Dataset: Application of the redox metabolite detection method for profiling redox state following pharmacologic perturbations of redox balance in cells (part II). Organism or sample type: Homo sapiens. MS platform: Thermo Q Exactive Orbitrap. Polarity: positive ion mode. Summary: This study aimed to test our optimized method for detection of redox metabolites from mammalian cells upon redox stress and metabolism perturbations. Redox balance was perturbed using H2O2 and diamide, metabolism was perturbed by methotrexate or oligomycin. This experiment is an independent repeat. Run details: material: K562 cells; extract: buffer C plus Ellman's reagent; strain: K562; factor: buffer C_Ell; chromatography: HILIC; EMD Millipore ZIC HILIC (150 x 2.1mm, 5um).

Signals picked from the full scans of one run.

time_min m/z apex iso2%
1.93 434.338 3.3e5 -
1.93 88.076 3.3e5 -
1.93 152.047 3.2e5 -
1.93 308.205 1.3e5 -
1.96 464.282 5.9e5 -
1.96 371.326 5.7e5 -
1.96 564.358 4.5e5 -
1.96 500.303 4.1e5 -
1.96 546.353 3.1e5 -
2.00 468.307 1.1e6 -
2.00 91.052 9.7e5 -
2.00 532.084 9.7e5 -
2.00 494.141 7.3e5 -
2.00 438.169 6.8e5 -
2.00 83.775 5.2e5 -
2.00 95.040 5.1e5 -
2.00 393.158 5.0e5 -
2.00 163.133 5.0e5 -
2.00 787.662 4.8e5 -
2.00 583.253 4.6e5 -
2.00 251.185 4.4e5 -
2.00 177.067 4.1e5 -
2.00 728.519 2.9e5 -
2.04 274.273 6.8e5 -
2.04 476.305 6.3e5 -
2.04 686.230 6.2e5 -
2.04 82.955 3.1e5 -
2.04 676.545 2.9e5 -
2.04 87.735 1.8e5 -
2.07 226.180 9.4e5 -
2.07 450.320 8.7e5 -
2.07 432.310 7.4e5 -
2.07 702.537 4.8e5 -
2.07 414.299 4.2e5 -
2.07 120.081 4.0e5 -
2.07 743.575 3.7e5 -
2.07 249.184 3.3e5 -
2.07 751.543 3.0e5 -
2.07 657.233 2.0e5 -
2.11 244.190 6.4e5 -
2.11 464.372 4.3e5 -
2.11 330.336 3.5e5 -
2.11 300.289 2.8e5 -
2.11 308.169 2.5e5 -
2.11 459.067 2.3e5 -
2.11 279.158 2.1e5 -
2.11 144.138 2.1e5 -
2.11 193.143 2.0e5 -
2.14 164.074 5.0e5 -
2.14 791.622 2.9e5 -
2.14 437.345 2.3e5 -
2.14 273.253 2.2e5 -
2.14 843.663 2.1e5 -
2.14 577.517 1.5e5 -
2.14 132.102 1.5e5 -
2.18 315.263 4.9e5 -
2.18 619.162 4.6e5 -
2.18 761.656 3.0e5 -
2.18 761.643 2.8e5 -
2.18 145.170 1.9e5 -
2.18 89.060 1.7e5 -
2.18 709.546 1.6e5 -
2.18 804.550 1.5e5 -
2.18 480.100 1.3e5 -
2.18 465.376 1.3e5 -
2.18 190.145 1.2e5 -
2.21 284.196 9.2e5 -
2.21 219.112 6.3e5 -
2.21 516.008 4.8e5 -
2.21 202.086 4.6e5 -
2.21 374.170 2.9e5 -
2.21 396.158 2.5e5 -
2.21 142.122 2.2e5 -
2.21 123.091 2.1e5 -
2.21 796.579 1.5e5 -
2.25 256.175 9.2e5 -
2.25 601.268 8.2e5 -
2.25 196.097 8.0e5 -
2.25 222.031 6.3e5 -
2.25 287.232 6.1e5 -
2.25 550.161 5.1e5 -
2.25 419.228 2.1e5 -
2.25 749.617 1.9e5 -
2.29 184.060 1.0e6 -
2.29 454.109 6.0e5 -
2.29 331.001 2.7e5 -
2.29 536.165 2.2e5 -
2.29 136.076 1.6e5 -
2.29 227.175 1.5e5 -
2.29 272.112 1.4e5 -
2.29 250.999 1.3e5 -
2.29 740.554 9.9e4 -
2.29 308.206 9.2e4 -
2.29 821.622 8.8e4 -
2.32 214.091 2.9e5 -
2.32 194.084 2.3e5 -
2.32 274.201 1.6e5 -
2.32 145.076 1.5e5 -
2.32 234.185 8.0e4 -
2.36 240.180 8.7e5 -
2.36 212.149 2.7e5 -
2.36 296.134 2.2e5 -
2.36 211.180 1.6e5 -
2.36 158.117 1.6e5 -
2.36 162.076 1.2e5 -
2.36 282.122 9.9e4 -
2.36 250.050 8.8e4 -
2.36 143.154 8.0e4 -
2.36 83.066 6.4e4 -
2.39 213.098 4.0e5 -
2.39 88.076 3.2e5 -
2.39 177.112 1.9e5 -
2.39 204.123 1.6e5 -
2.39 372.065 1.6e5 -
2.39 279.101 1.6e5 -
2.39 767.537 1.5e5 -
2.39 144.048 1.5e5 -
2.39 87.623 1.5e5 -
2.39 82.955 1.5e5 -
2.39 760.674 1.3e5 -
2.39 308.069 1.3e5 -
2.39 140.126 1.2e5 -
2.39 194.117 1.1e5 -
2.39 116.070 9.8e4 -
2.39 81.618 9.3e4 -
2.39 800.651 8.9e4 -
2.39 87.735 7.3e4 -
2.39 120.055 6.1e4 -
2.39 79.840 5.5e4 -
2.43 159.149 2.1e5 -
2.43 795.572 1.4e5 -
2.43 759.634 1.3e5 -
2.43 208.169 1.2e5 -
2.43 401.341 1.0e5 -
2.43 432.387 8.4e4 -
2.43 344.227 7.3e4 -
2.47 127.039 9.4e5 -
2.47 277.198 3.5e5 -
2.47 267.144 3.1e5 -
2.47 798.538 3.0e5 -
2.47 725.556 2.1e5 -
2.47 339.344 1.7e5 -
2.47 761.643 1.2e5 -
2.47 421.334 1.2e5 -
2.47 172.097 1.2e5 -
2.47 169.133 1.2e5 -
2.47 235.169 9.8e4 -
2.47 252.997 8.4e4 -
2.50 197.081 3.2e5 -
2.50 428.275 2.7e5 -
2.50 104.070 2.5e5 -
2.50 131.162 1.9e5 -
2.50 163.133 1.9e5 -
2.50 214.107 1.7e5 -
2.50 211.180 1.3e5 -
2.50 167.081 1.2e5 -
2.50 178.086 1.2e5 -
2.50 620.165 1.1e5 -
2.50 125.107 1.1e5 -
2.50 186.196 1.1e5 -
2.50 205.086 1.1e5 -
2.50 198.127 1.0e5 -
2.50 476.394 9.8e4 -
2.50 84.510 9.8e4 -
2.50 374.170 8.8e4 -
2.50 173.201 8.4e4 -
2.50 459.415 7.4e4 -
2.50 383.399 7.2e4 -
2.50 717.589 7.1e4 -
2.50 284.934 7.0e4 -
2.54 152.047 4.5e5 -
2.54 409.182 2.5e5 -
2.54 181.026 2.2e5 -
2.54 114.066 1.8e5 -
2.54 129.138 1.4e5 -
2.54 219.174 1.4e5 -
2.54 620.435 1.3e5 -
2.54 576.409 1.3e5 -
2.54 312.227 1.1e5 -
2.54 350.326 1.0e5 -
2.54 208.096 1.0e5 -
2.54 399.249 9.6e4 -
2.54 513.356 9.5e4 -
2.54 797.621 7.3e4 -
2.57 238.227 1.2e5 -
2.57 313.175 1.1e5 -
2.57 138.091 9.9e4 -
2.57 195.101 9.2e4 -
2.57 361.365 9.0e4 -
2.57 128.953 8.1e4 -
2.61 339.263 7.9e5 -
2.61 189.098 3.3e5 -
2.61 229.154 3.1e5 -
2.61 125.071 2.9e5 -
2.61 356.279 2.6e5 -
2.61 182.165 1.5e5 -
2.61 91.054 1.4e5 -
2.61 374.062 1.3e5 -
2.61 111.092 1.3e5 -
2.61 217.107 1.1e5 -
